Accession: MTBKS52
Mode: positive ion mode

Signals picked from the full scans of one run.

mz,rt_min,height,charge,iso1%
463.130,5.31,1.5e2,1,31
689.212,5.32,5.7e1,-,-
463.124,5.33,1.6e2,1,30
515.157,5.34,6.1e1,-,-
493.140,5.51,1.2e2,-,-
130.970,5.51,6.2e1,-,-
736.229,5.52,5.5e1,1,62
719.222,5.53,2.3e3,1,32
759.220,5.53,1.5e2,-,-
689.215,5.53,9.3e1,1,49
722.224,5.53,7.3e1,-,-
515.158,5.54,6.9e2,1,31
754.261,5.54,3.6e2,1,32
759.210,5.54,1.4e2,1,40
831.171,5.54,1.3e2,1,57
514.155,5.55,8.1e1,-,-
128.955,5.66,5.7e1,-,-
578.129,5.72,5.7e1,-,-
579.136,5.73,1.8e3,1,28
689.215,5.73,8.3e1,1,39
549.129,5.78,4.6e2,1,23
128.955,5.81,6.0e1,-,-
745.204,5.83,1.0e2,-,-
775.216,5.90,4.9e2,1,41
1463.918,5.97,5.5e1,-,-
745.203,5.99,1.1e2,1,50
805.234,6.00,6.0e1,-,-
775.215,6.08,4.9e2,1,40
727.192,6.08,6.4e1,-,-
128.956,6.11,5.5e1,-,-
128.954,6.34,6.1e1,-,-
128.957,6.42,5.7e1,-,-
130.971,6.45,5.9e1,-,-
130.970,6.65,7.4e1,-,-
128.955,6.82,6.5e1,-,-
331.083,7.10,7.5e1,-,-
331.087,7.12,7.0e1,-,-
275.206,7.21,1.6e2,-,-
293.218,7.21,8.4e1,-,-
364.141,7.21,7.5e1,1,33
130.971,7.26,7.2e1,-,-
195.143,7.65,6.1e1,-,-
295.233,7.66,9.1e1,-,-
277.220,7.66,5.7e1,-,-
179.147,7.73,8.0e1,-,-
161.136,7.75,6.4e1,-,-
113.967,7.96,7.1e1,-,-
130.971,8.08,7.0e1,-,-
158.966,8.20,1.4e2,-,-
128.955,8.78,5.6e1,-,-
387.186,9.23,2.0e2,-,-
418.229,9.23,7.0e1,1,33
432.245,9.24,1.2e2,1,26
113.968,9.36,6.4e1,-,-
353.279,10.19,6.1e1,-,-
353.275,10.50,1.6e2,1,29
699.365,10.50,6.2e1,1,38
694.413,10.51,7.6e1,1,41
730.297,10.51,6.6e1,-,-
158.967,10.57,9.5e1,-,-
476.284,10.64,6.6e1,1,34
518.331,10.67,2.0e2,1,29
353.272,10.78,1.2e2,1,22
518.330,10.89,9.7e1,-,-
518.325,10.92,9.0e1,-,-
478.303,11.00,6.6e1,-,-
478.296,11.02,7.1e1,-,-
277.221,11.07,7.6e1,-,-
521.353,11.08,6.6e1,-,-
277.225,11.15,8.5e1,-,-
333.250,11.31,1.0e2,1,22
478.300,11.38,2.3e2,1,28
522.327,11.39,6.9e1,-,-
479.300,11.40,6.7e1,-,-
158.968,11.42,7.3e1,1,13
520.345,11.42,6.2e2,1,30
579.291,11.45,7.0e1,1,34
537.309,11.51,5.5e1,-,-
522.315,11.55,6.0e1,-,-
521.352,11.68,1.1e2,-,-
353.275,11.75,1.6e2,1,21
158.966,11.84,6.8e1,-,-
335.278,12.04,5.7e1,-,-
335.282,12.16,7.2e1,-,-
357.263,12.17,5.7e1,-,-
401.293,12.19,5.9e1,-,-
454.302,12.24,6.9e1,1,28
496.345,12.29,2.6e2,1,27
522.365,12.38,7.6e1,1,36
143.967,13.40,5.5e1,-,-
465.272,13.80,5.9e1,1,38
311.265,13.81,1.8e2,1,23
447.258,13.83,5.8e1,-,-
184.992,13.91,6.1e1,-,-
139.993,13.98,8.7e1,-,-
143.965,14.02,5.6e1,-,-
111.523,14.06,5.9e1,-,-
279.240,14.19,6.3e1,-,-
243.894,14.29,5.9e1,-,-
143.965,14.55,7.0e1,-,-
